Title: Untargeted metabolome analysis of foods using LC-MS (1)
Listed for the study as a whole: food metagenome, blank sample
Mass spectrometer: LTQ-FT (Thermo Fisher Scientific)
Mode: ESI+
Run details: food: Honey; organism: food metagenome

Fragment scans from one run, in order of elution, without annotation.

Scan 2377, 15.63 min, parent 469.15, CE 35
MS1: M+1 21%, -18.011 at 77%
#mass,intensity
460.3282,13.5
451.1144,100.0
432.8846,30.8
418.3678,3.9
415.1960,9.3
409.2229,3.0
401.1569,5.7
391.0699,5.1
387.1729,3.0
379.1440,10.2
325.1429,70.2
306.8922,29.5
289.1703,26.9
271.0781,8.3
258.8436,6.9
229.0832,4.0
178.1069,2.6
162.8898,3.5

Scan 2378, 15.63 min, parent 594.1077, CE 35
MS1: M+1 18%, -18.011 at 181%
#mass,intensity
582.7742,38.2
581.7039,43.6
576.3465,100.0
575.6771,91.5
539.4695,40.2
515.6813,13.5
505.8821,33.3
474.0980,48.3
446.5179,94.1
432.0940,39.3
414.2109,96.5
413.3953,64.5
402.2205,18.0
366.4428,96.5
337.8638,23.3
280.1107,27.9
275.2346,42.7
267.0728,11.3

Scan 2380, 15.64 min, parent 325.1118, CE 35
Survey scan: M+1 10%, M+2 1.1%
#mass,intensity
306.9638,15.6
288.8116,100.0
270.9874,23.0
258.9331,13.6
258.1175,3.9
253.0818,5.9
247.0571,3.1
240.9492,3.6
229.0455,3.0
222.9077,2.2
216.7960,3.3
162.9288,12.8
144.9277,7.2
134.9834,2.1
126.9747,4.3

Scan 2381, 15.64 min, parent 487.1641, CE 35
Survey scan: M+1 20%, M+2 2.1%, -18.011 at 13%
#mass,intensity
468.8566,4.1
450.9411,4.6
324.9039,100.0
306.9737,4.9
289.0007,20.4
271.0034,4.7
259.0880,3.1
235.0175,2.2
162.8263,2.5

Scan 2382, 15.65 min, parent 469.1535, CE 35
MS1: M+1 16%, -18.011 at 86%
#mass,intensity
460.2443,53.0
451.0256,73.4
439.1295,7.8
433.1596,21.0
429.2315,10.2
415.2449,14.4
397.2262,8.1
384.7009,9.2
369.8381,9.0
324.9433,71.5
314.9516,5.4
306.9552,100.0
289.0319,46.5
273.9998,14.6
271.0970,16.5
253.0091,5.1
247.1754,6.2
241.1689,7.9

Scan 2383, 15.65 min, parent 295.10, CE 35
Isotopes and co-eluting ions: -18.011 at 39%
#mass,intensity
277.0474,100.0
267.1882,12.4
265.2362,22.4
259.1774,34.5
258.1381,15.7
249.0295,24.1
247.1034,9.5
234.9816,36.7
231.0030,9.4
228.7830,9.3
223.2695,11.0
216.9432,14.6
210.9989,9.1
203.0522,21.5
193.0884,17.4
162.9837,18.7
139.1849,8.8
127.0844,11.9

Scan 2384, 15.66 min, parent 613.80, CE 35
#mass,intensity
596.1749,50.5
595.0607,59.8
578.4808,10.1
553.8044,7.0
541.1213,9.2
533.8334,5.4
532.2681,29.8
529.3734,6.4
484.2546,22.2
445.8705,20.4
443.3257,100.0
442.2224,10.6
367.1460,14.8
324.9611,9.0
309.2883,5.8
289.1310,15.4
247.2430,5.7
195.1440,6.7

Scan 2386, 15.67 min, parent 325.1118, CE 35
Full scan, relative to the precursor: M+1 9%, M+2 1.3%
#mass,intensity
307.0868,17.4
288.9081,100.0
288.2948,14.3
270.9557,25.9
258.9562,15.6
258.2140,5.2
252.9324,7.3
247.0553,3.4
241.0731,2.9
229.0405,3.0
222.8963,3.6
216.8188,4.8
162.9853,13.1
144.8478,9.4
135.0660,2.1
126.9669,5.7

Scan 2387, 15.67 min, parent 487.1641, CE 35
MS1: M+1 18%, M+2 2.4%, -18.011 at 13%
#mass,intensity
469.1804,8.2
468.5005,2.7
451.1006,14.5
433.0367,3.1
324.9792,100.0
306.9222,8.1
288.9346,24.5
271.0356,5.3
258.9294,5.6
252.9822,2.4

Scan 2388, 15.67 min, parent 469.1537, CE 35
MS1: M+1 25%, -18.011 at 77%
#mass,intensity
460.3505,37.7
451.1009,100.0
433.2017,21.7
423.4983,3.9
403.0407,7.5
384.9984,3.6
381.3193,4.9
325.0276,65.2
306.9095,31.4
295.3550,2.7
288.9752,40.8
280.2792,8.1
270.9481,16.8
259.0067,7.7
253.1345,2.3
241.0054,6.6
144.9690,5.1

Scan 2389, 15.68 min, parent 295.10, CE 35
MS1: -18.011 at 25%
#mass,intensity
276.8911,83.7
267.2233,11.3
265.0718,15.4
252.9724,6.6
252.1036,8.1
237.1891,8.0
234.9734,100.0
233.2769,2.4
227.0307,4.7
219.0974,2.4
216.8999,49.7
211.0662,3.1
205.1251,14.2
189.0556,2.3
176.1029,3.7
174.2132,2.1
163.0929,10.5
122.1606,2.3

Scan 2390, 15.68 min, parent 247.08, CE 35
#mass,intensity
229.0306,100.0
219.1675,3.8
217.0654,2.8
211.0808,25.9
205.1702,3.9
201.0872,4.5
199.1529,4.9
193.0478,10.6
187.0944,2.5
183.0847,3.3
181.1041,7.7
168.9450,59.5
162.9165,5.2
160.9297,2.8
150.9959,5.5
138.9945,3.9
126.9492,4.2
122.9761,3.5

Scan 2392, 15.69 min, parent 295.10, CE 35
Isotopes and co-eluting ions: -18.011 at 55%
#mass,intensity
278.1199,11.2
277.0592,100.0
267.3008,5.5
265.1217,10.4
259.2935,16.8
253.0402,19.9
249.1144,5.4
235.0344,52.3
233.1572,8.6
220.7979,7.1
217.0013,17.5
204.9850,8.6
200.2578,7.3
190.9388,5.8
177.1006,14.0
167.1057,5.4
149.0612,10.1
130.9345,12.1

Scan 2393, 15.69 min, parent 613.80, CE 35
#mass,intensity
604.2259,9.7
595.0549,67.0
559.2967,99.7
532.7635,42.8
511.3292,27.0
485.1315,37.3
484.3542,46.2
450.2136,54.7
443.2592,69.9
442.0894,33.5
433.2146,80.0
427.3649,67.3
398.2951,38.6
374.1790,55.4
297.0988,32.4
272.3195,100.0

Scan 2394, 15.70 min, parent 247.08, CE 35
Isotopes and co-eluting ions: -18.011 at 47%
#mass,intensity
229.0305,100.0
228.2758,20.3
219.1680,20.1
210.9141,23.5
201.0413,5.7
198.9370,3.3
193.1214,8.8
189.0567,3.3
183.1371,5.5
180.9609,5.9
169.0922,23.9
160.9375,6.4
146.8953,4.1
142.9784,3.3
132.9575,7.3
122.9460,4.4
118.9040,3.7
114.8807,5.3

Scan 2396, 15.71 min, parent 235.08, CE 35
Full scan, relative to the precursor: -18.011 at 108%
#mass,intensity
216.9599,100.0
207.1431,21.6
205.0547,5.7
198.9458,23.8
193.1201,14.1
188.8980,27.0
181.0957,6.9
179.0653,15.7
177.0361,6.2
174.9882,6.5
171.0633,5.7
164.9971,4.4
163.0454,3.8
153.0934,4.9
144.9584,5.7
126.9321,5.1
110.9412,5.8
96.8885,5.5

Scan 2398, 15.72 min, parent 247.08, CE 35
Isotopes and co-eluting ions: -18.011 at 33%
#mass,intensity
229.0356,100.0
218.9944,4.2
211.0517,25.8
205.0591,5.0
201.0043,4.7
198.9201,5.4
192.8821,5.2
186.9884,5.7
180.9890,3.3
169.0089,52.7
164.9778,2.4
162.9558,5.5
160.9208,7.1
144.8211,9.6
138.8837,6.1
132.9158,3.0
110.9682,2.4
81.1090,2.6

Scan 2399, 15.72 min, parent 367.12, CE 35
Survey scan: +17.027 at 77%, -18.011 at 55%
#mass,intensity
350.3867,4.9
349.2330,63.3
339.0800,6.8
331.1805,41.8
313.1749,6.3
307.1332,10.5
300.8349,8.8
293.1841,5.5
277.1778,7.7
275.1735,5.9
247.1260,14.3
238.9836,4.5
229.0838,17.4
223.0539,8.3
205.0441,100.0
204.0344,74.7
188.0442,16.3
168.0418,5.2

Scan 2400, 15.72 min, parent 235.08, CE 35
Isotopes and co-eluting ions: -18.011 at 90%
#mass,intensity
217.1096,100.0
207.1566,42.9
204.8893,21.4
193.1108,26.0
191.0920,10.1
189.1094,39.2
186.8214,5.8
178.9211,22.3
174.9902,10.8
165.0078,19.6
162.9816,9.4
160.9163,10.9
150.9534,15.4
147.1076,7.6
137.0496,7.9
132.8869,9.8
124.9681,6.7
110.9397,7.4

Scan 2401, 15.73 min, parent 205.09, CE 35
#mass,intensity
187.0440,75.0
177.1059,7.3
168.8856,100.0
163.0725,4.3
158.9430,4.5
157.0345,16.4
151.0735,7.3
144.9233,17.8
144.0233,3.4
126.9110,25.2
125.9420,4.3
114.9654,30.0
113.8979,17.9
108.9205,2.5
96.9317,8.8
95.9281,4.0

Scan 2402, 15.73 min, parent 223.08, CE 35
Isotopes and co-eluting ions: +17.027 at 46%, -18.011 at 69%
#mass,intensity
204.9710,100.0
195.0710,12.0
193.0268,14.6
187.0222,20.9
181.1353,6.9
178.9987,5.8
177.0697,49.8
169.0237,4.9
164.9376,18.9
163.0471,9.7
158.9833,5.9
149.0521,12.6
146.9582,5.9
126.8825,9.4
124.9739,4.7
108.9840,5.6
96.9330,18.1
80.9225,14.1

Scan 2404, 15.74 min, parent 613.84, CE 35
#mass,intensity
596.2841,54.5
595.1462,43.9
572.0868,24.1
569.1479,39.9
530.2818,12.2
523.0464,20.2
485.0415,32.5
484.0040,68.7
469.0128,12.7
452.9378,11.5
447.9846,11.5
443.3717,100.0
442.3464,58.1
434.4984,13.9
402.0754,17.4
362.2556,9.8
357.9594,11.8
324.8330,8.8

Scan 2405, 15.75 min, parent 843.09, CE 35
#mass,intensity
825.6489,83.0
799.2336,85.2
617.4081,100.0
326.9852,57.6

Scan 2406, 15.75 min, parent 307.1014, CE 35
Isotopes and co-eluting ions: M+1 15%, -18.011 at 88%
#mass,intensity
299.7994,12.8
290.1102,100.0
279.9869,18.8
272.1126,4.6
266.1179,5.2
262.0513,22.8
244.2172,4.1
239.1000,4.4
232.1164,5.0
229.9352,7.2
229.0321,4.1
223.1156,5.1
201.1672,5.7
199.9545,3.4
162.9548,4.1
154.1274,6.4
145.8259,3.5
109.9668,3.5

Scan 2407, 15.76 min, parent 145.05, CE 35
#mass,intensity
126.8542,100.0
98.9922,18.0
96.9626,2.2
84.9928,3.8

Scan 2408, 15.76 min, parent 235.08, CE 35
#mass,intensity
217.0764,100.0
207.0264,59.7
204.8757,22.7
198.9923,13.2
193.0782,46.9
191.1099,16.3
189.0095,30.7
187.0102,19.7
179.1076,32.3
177.1128,17.6
174.9687,11.1
171.0231,7.5
165.0810,23.5
160.9529,20.8
151.1171,17.7
122.8647,7.2
110.9645,9.3
96.9509,7.8

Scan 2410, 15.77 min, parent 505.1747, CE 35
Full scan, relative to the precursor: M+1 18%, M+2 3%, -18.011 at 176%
#mass,intensity
487.5510,18.4
486.7462,100.0
485.3368,2.4
468.0421,4.5
421.2954,2.0
383.0096,3.2
358.3272,2.0
343.0257,4.9
342.2631,2.6
325.9764,7.6
324.8753,51.6
307.2900,5.7
252.7961,2.0
224.0712,2.5

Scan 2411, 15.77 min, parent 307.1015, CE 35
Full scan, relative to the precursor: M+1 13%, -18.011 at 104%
#mass,intensity
290.1633,100.0
289.0810,16.2
280.1035,16.6
272.2045,49.0
266.0613,8.9
262.1758,23.8
254.2685,10.9
247.0167,8.9
244.3081,14.9
241.9133,7.3
231.9674,5.2
217.1216,8.9
206.1283,10.4
204.0792,7.7
201.8889,6.1
200.0399,7.4
158.2069,5.1
145.9910,14.6

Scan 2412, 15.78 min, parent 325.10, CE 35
#mass,intensity
307.0862,20.0
289.0345,100.0
288.3401,22.2
270.9696,28.2
258.8261,17.5
258.0331,3.3
253.0885,8.0
247.0128,3.3
241.0172,3.2
229.0431,2.9
223.0769,2.5
216.9271,3.9
162.9187,19.0
144.9202,9.1
135.0314,3.7
127.0043,5.4

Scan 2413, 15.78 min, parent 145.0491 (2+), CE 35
#mass,intensity
126.8863,100.0
99.0013,18.4
96.9503,2.1
84.9732,4.4
